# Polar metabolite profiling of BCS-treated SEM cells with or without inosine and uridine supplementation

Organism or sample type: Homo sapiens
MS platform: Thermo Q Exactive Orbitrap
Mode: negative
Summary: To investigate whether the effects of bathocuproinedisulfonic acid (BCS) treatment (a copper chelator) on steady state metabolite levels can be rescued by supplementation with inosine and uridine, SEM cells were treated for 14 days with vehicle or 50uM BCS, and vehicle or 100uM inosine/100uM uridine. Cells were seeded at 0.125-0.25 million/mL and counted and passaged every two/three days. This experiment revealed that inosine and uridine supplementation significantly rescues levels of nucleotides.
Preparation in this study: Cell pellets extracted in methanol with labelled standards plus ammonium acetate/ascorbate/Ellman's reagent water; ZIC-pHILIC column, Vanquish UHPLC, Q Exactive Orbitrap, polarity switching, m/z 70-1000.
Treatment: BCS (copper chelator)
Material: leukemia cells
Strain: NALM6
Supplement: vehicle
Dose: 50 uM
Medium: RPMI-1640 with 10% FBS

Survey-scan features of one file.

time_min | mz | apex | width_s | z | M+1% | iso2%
15.77 | 398.957 | 3.2e4 | 47 | - | - | -
15.77 | 277.057 | 3.1e4 | 34 | - | - | -
15.77 | 515.232 | 2.6e4 | 8 | - | - | -
15.79 | 89.024 | 6.7e5 | 24 | - | - | -
15.79 | 336.899 | 7.7e4 | 142 | - | - | -
15.79 | 394.938 | 7.2e4 | 117 | - | - | -
15.79 | 501.216 | 3.9e4 | 58 | - | - | -
15.79 | 279.939 | 3.0e4 | 25 | - | - | -
15.79 | 151.041 | 2.8e4 | 7 | - | - | -
15.81 | 363.977 | 5.0e5 | 23 | 1 | 17 | -
15.81 | 405.031 | 1.4e5 | 16 | - | - | -
15.81 | 298.914 | 7.3e4 | 167 | - | - | -
15.81 | 118.024 | 3.2e4 | 43 | - | - | -
15.81 | 136.941 | 3.1e4 | 16 | - | - | -
15.83 | 80.965 | 7.0e5 | 6 | - | - | -
15.83 | 309.916 | 4.6e4 | 22 | - | - | -
15.83 | 138.972 | 2.9e4 | 48 | - | - | -
15.83 | 492.863 | 2.8e4 | 16 | - | - | -
15.83 | 176.943 | 2.8e4 | 13 | - | - | -
15.85 | 170.998 | 3.2e4 | 28 | - | - | -
15.85 | 309.985 | 3.1e4 | 23 | - | - | -
15.85 | 169.027 | 2.8e4 | 45 | - | - | -
15.85 | 243.180 | 2.5e4 | 21 | - | - | -
15.87 | 143.036 | 2.8e4 | 24 | - | - | -
15.89 | 128.037 | 1.1e6 | 8 | - | - | -
15.89 | 340.204 | 5.1e4 | 125 | - | - | -
15.89 | 353.975 | 3.8e4 | 29 | - | - | -
15.89 | 139.053 | 3.0e4 | 12 | - | - | -
15.89 | 90.028 | 2.6e4 | 37 | - | - | -
15.89 | 229.987 | 2.5e4 | 16 | - | - | -
15.91 | 80.965 | 7.4e5 | 8 | - | - | -
15.93 | 350.861 | 3.7e4 | 74 | - | - | -
15.93 | 366.927 | 2.6e4 | 12 | - | - | -
15.93 | 383.983 | 2.5e4 | 11 | - | - | -
15.95 | 138.021 | 6.4e5 | 47 | - | - | -
15.95 | 381.988 | 5.0e5 | 24 | - | - | -
15.95 | 253.002 | 4.8e4 | 64 | - | - | -
15.95 | 607.939 | 3.2e4 | 42 | - | - | -
15.95 | 337.998 | 3.0e4 | 11 | - | - | -
15.95 | 288.909 | 2.7e4 | 12 | - | - | -
15.97 | 337.042 | 3.0e4 | 34 | - | - | -
15.97 | 94.984 | 2.8e4 | 7 | - | - | -
15.99 | 487.200 | 3.0e4 | 43 | - | - | -
15.99 | 163.053 | 2.7e4 | 13 | - | - | -
16.01 | 396.970 | 1.5e5 | 36 | - | - | -
16.01 | 382.991 | 7.7e4 | 23 | - | - | -
16.03 | 193.025 | 3.2e4 | 92 | - | - | -
16.05 | 112.990 | 2.3e5 | 40 | - | - | -
16.05 | 166.045 | 3.5e4 | 8 | - | - | -
16.05 | 82.954 | 3.2e4 | 59 | - | - | -
16.05 | 100.012 | 2.9e4 | 47 | - | - | -
16.05 | 123.021 | 2.8e4 | 35 | - | - | -
16.05 | 258.894 | 2.7e4 | 11 | - | - | -
16.07 | 217.977 | 3.0e4 | 122 | - | - | -
16.07 | 241.218 | 2.8e4 | 13 | - | - | -
16.07 | 130.052 | 2.6e4 | 10 | - | - | -
16.09 | 326.052 | 5.2e4 | 18 | - | - | -
16.09 | 168.837 | 3.2e4 | 52 | - | - | -
16.11 | 128.037 | 1.1e6 | 10 | - | - | -
16.11 | 328.925 | 1.3e5 | 137 | - | - | -
16.11 | 533.059 | 9.2e4 | 19 | - | - | -
16.11 | 207.013 | 4.2e4 | 100 | - | - | -
16.11 | 395.000 | 4.0e4 | 69 | - | - | -
16.11 | 199.026 | 3.9e4 | 17 | - | - | -
16.11 | 259.977 | 3.5e4 | 5 | - | - | -
16.11 | 169.989 | 2.8e4 | 29 | - | - | -
16.11 | 83.025 | 2.6e4 | 18 | - | - | -
16.13 | 380.863 | 2.7e4 | 11 | - | - | -
16.13 | 276.932 | 2.7e4 | 37 | - | - | -
16.15 | 393.999 | 3.9e4 | 21 | - | - | -
16.15 | 330.980 | 3.7e4 | 93 | - | - | -
16.15 | 108.023 | 3.2e4 | 11 | - | - | -
16.15 | 259.046 | 3.1e4 | 17 | - | - | -
16.17 | 128.037 | 1.1e6 | 23 | - | - | -
16.17 | 392.864 | 3.2e4 | 29 | - | - | -
16.17 | 135.058 | 2.5e4 | 14 | - | - | -
16.19 | 188.987 | 4.6e4 | 17 | - | - | -
16.19 | 192.912 | 4.2e4 | 95 | - | - | -
16.19 | 430.864 | 3.0e4 | 31 | - | - | -
16.19 | 217.036 | 2.9e4 | 42 | - | - | -
16.19 | 264.899 | 2.8e4 | 30 | - | - | -
16.19 | 218.945 | 2.5e4 | 45 | - | - | -
16.23 | 433.932 | 4.3e4 | 16 | - | - | -
16.25 | 261.966 | 1.6e5 | 34 | - | - | -
16.25 | 170.834 | 5.2e4 | 90 | - | - | -
16.25 | 124.005 | 4.1e4 | 13 | - | - | -
16.25 | 284.974 | 3.1e4 | 24 | - | - | -
16.25 | 484.879 | 3.0e4 | 57 | - | - | -
16.25 | 216.993 | 2.9e4 | 23 | - | - | -
16.25 | 94.984 | 2.9e4 | 13 | - | - | -
16.25 | 189.042 | 2.8e4 | 35 | - | - | -
16.25 | 338.974 | 2.6e4 | 10 | - | - | -
16.27 | 431.970 | 9.0e4 | 25 | - | - | -
16.27 | 442.963 | 6.5e4 | 87 | - | - | -
16.27 | 196.904 | 4.0e4 | 87 | - | - | -
16.27 | 389.986 | 4.0e4 | 60 | - | - | -
16.27 | 196.980 | 3.2e4 | 13 | - | - | -
16.27 | 288.975 | 2.8e4 | 35 | - | - | -
16.27 | 388.892 | 2.5e4 | 19 | - | - | -
16.29 | 417.031 | 3.2e4 | 19 | - | - | -
16.29 | 185.119 | 3.2e4 | 17 | - | - | -
16.29 | 204.031 | 2.7e4 | 12 | - | - | -
16.29 | 132.032 | 2.6e4 | 25 | - | - | -
16.32 | 550.919 | 4.0e4 | 74 | - | - | -
16.32 | 176.934 | 3.2e4 | 71 | - | - | -
16.34 | 459.041 | 3.1e4 | 14 | - | - | -
16.34 | 171.007 | 2.5e4 | 51 | - | - | -
16.36 | 174.948 | 2.5e4 | 24 | - | - | -
16.38 | 80.965 | 6.6e5 | 17 | - | - | -
16.38 | 336.869 | 3.4e4 | 92 | - | - | -
16.38 | 111.030 | 2.5e4 | 7 | - | - | -
16.40 | 369.988 | 1.6e5 | 16 | - | - | -
16.40 | 358.881 | 3.2e4 | 41 | - | - | -
16.40 | 200.003 | 2.7e4 | 33 | - | - | -
16.40 | 155.011 | 2.7e4 | 17 | - | - | -
16.42 | 281.249 | 2.9e4 | 45 | - | - | -
16.44 | 499.149 | 4.1e4 | 75 | - | - | -
16.44 | 150.003 | 2.6e4 | 64 | - | - | -
16.46 | 236.912 | 4.2e4 | 168 | - | - | -
16.46 | 329.925 | 2.8e4 | 56 | - | - | -
16.48 | 425.971 | 3.5e5 | 21 | 1 | 13 | -
16.48 | 229.987 | 3.0e4 | 59 | - | - | -
16.48 | 173.083 | 2.7e4 | 69 | - | - | -
16.50 | 89.024 | 5.6e5 | 4 | - | - | -
16.50 | 158.977 | 3.0e5 | 17 | - | - | -
16.50 | 136.941 | 2.8e4 | 53 | - | - | -
16.50 | 157.052 | 2.6e4 | 21 | - | - | -
16.52 | 401.960 | 9.8e5 | 17 | 1 | 15 | 9
16.52 | 406.903 | 1.5e5 | 91 | 1 | 26 | -
16.52 | 172.831 | 3.5e4 | 37 | - | - | -
16.52 | 126.906 | 3.5e4 | 54 | - | - | -
16.52 | 156.956 | 3.3e4 | 94 | - | - | -
16.54 | 399.021 | 6.4e4 | 17 | - | - | -
16.54 | 174.963 | 3.3e4 | 94 | - | - | -
16.54 | 291.953 | 2.6e4 | 27 | - | - | -
16.54 | 427.967 | 2.5e4 | 10 | - | - | -
16.56 | 310.902 | 5.2e4 | 69 | - | - | -
16.56 | 341.109 | 2.9e4 | 11 | - | - | -
16.56 | 398.957 | 2.6e4 | 55 | - | - | -
16.56 | 166.045 | 2.6e4 | 28 | - | - | -
16.58 | 127.005 | 3.7e5 | 36 | - | - | -
16.58 | 250.948 | 1.1e5 | 134 | - | - | -
16.58 | 175.018 | 5.3e4 | 23 | - | - | -
16.58 | 209.935 | 3.0e4 | 31 | - | - | -
16.60 | 112.990 | 2.0e5 | 12 | - | - | -
16.60 | 283.962 | 5.7e4 | 52 | - | - | -
16.60 | 357.010 | 3.0e4 | 25 | - | - | -
16.62 | 314.886 | 7.5e4 | 121 | - | - | -
16.64 | 128.037 | 1.0e6 | 10 | - | - | -
16.64 | 134.962 | 4.1e4 | 107 | - | - | -
16.64 | 175.088 | 2.5e4 | 47 | - | - | -
16.66 | 80.965 | 6.8e5 | 29 | - | - | -
16.66 | 138.021 | 6.1e5 | 54 | - | - | -
16.66 | 96.960 | 5.3e5 | 10 | - | - | -
16.66 | 163.016 | 2.6e4 | 11 | - | - | -
16.68 | 175.018 | 5.2e4 | 30 | - | - | -
16.68 | 288.909 | 4.8e4 | 48 | - | - | -
16.68 | 206.031 | 3.3e4 | 83 | - | - | -
16.70 | 172.959 | 1.1e6 | 98 | - | - | -
16.70 | 258.894 | 4.0e4 | 64 | - | - | -
16.72 | 276.901 | 3.2e4 | 10 | - | - | -
16.72 | 261.061 | 2.6e4 | 18 | - | - | -
16.74 | 128.037 | 1.0e6 | 5 | - | - | -
16.74 | 89.024 | 6.1e5 | 28 | - | - | -
16.74 | 134.867 | 9.3e4 | 80 | - | - | -
16.74 | 254.919 | 6.5e4 | 107 | - | - | -
16.74 | 222.983 | 3.5e4 | 57 | - | - | -
16.76 | 124.005 | 3.9e4 | 31 | - | - | -
16.76 | 199.955 | 2.7e4 | 17 | - | - | -
16.80 | 430.864 | 2.9e4 | 27 | - | - | -
16.80 | 77.970 | 2.6e4 | 23 | - | - | -
16.82 | 226.997 | 4.4e5 | 67 | - | - | -
16.82 | 208.935 | 1.7e5 | 71 | - | - | -
16.82 | 210.932 | 8.2e4 | 41 | - | - | -
16.82 | 292.891 | 4.8e4 | 73 | - | - | -
16.82 | 118.024 | 2.6e4 | 35 | - | - | -
16.82 | 216.993 | 2.6e4 | 21 | - | - | -
16.82 | 124.989 | 2.5e4 | 16 | - | - | -
16.84 | 112.990 | 1.9e5 | 18 | - | - | -
16.84 | 286.912 | 8.4e4 | 50 | - | - | -
16.84 | 155.948 | 5.0e4 | 66 | - | - | -
16.84 | 286.987 | 3.9e4 | 12 | - | - | -
16.84 | 417.031 | 3.9e4 | 13 | - | - | -
16.86 | 128.037 | 1.0e6 | 17 | - | - | -
16.86 | 228.994 | 1.6e5 | 56 | - | - | -
16.86 | 132.869 | 1.6e5 | 116 | - | - | -
16.86 | 235.954 | 3.8e4 | 36 | - | - | -
16.86 | 131.073 | 2.5e4 | 26 | - | - | -
16.88 | 228.000 | 3.8e4 | 51 | - | - | -
16.88 | 234.922 | 3.0e4 | 90 | - | - | -
16.90 | 136.864 | 5.5e4 | 51 | - | - | -
16.90 | 313.931 | 4.3e4 | 27 | - | - | -
16.92 | 89.024 | 5.9e5 | 15 | - | - | -
16.94 | 232.925 | 2.6e5 | 91 | - | - | -
16.94 | 254.016 | 9.6e4 | 45 | - | - | -
16.94 | 414.845 | 2.6e4 | 39 | - | - | -
16.96 | 394.944 | 3.2e4 | 15 | - | - | -
17.00 | 236.005 | 3.0e4 | 47 | - | - | -
17.00 | 223.997 | 2.5e4 | 27 | - | - | -
17.02 | 124.005 | 2.9e4 | 11 | - | - | -
17.12 | 80.965 | 6.7e5 | 12 | - | - | -
17.14 | 128.037 | 9.5e5 | 7 | - | - | -
17.20 | 89.024 | 5.4e5 | 16 | - | - | -
17.20 | 99.009 | 4.8e5 | 6 | - | - | -
17.22 | 100.986 | 3.5e5 | 23 | - | - | -
17.27 | 128.037 | 9.2e5 | 13 | - | - | -
17.29 | 121.001 | 2.5e4 | 22 | - | - | -
17.35 | 122.969 | 3.5e5 | 27 | - | - | -
17.37 | 80.965 | 6.4e5 | 16 | - | - | -
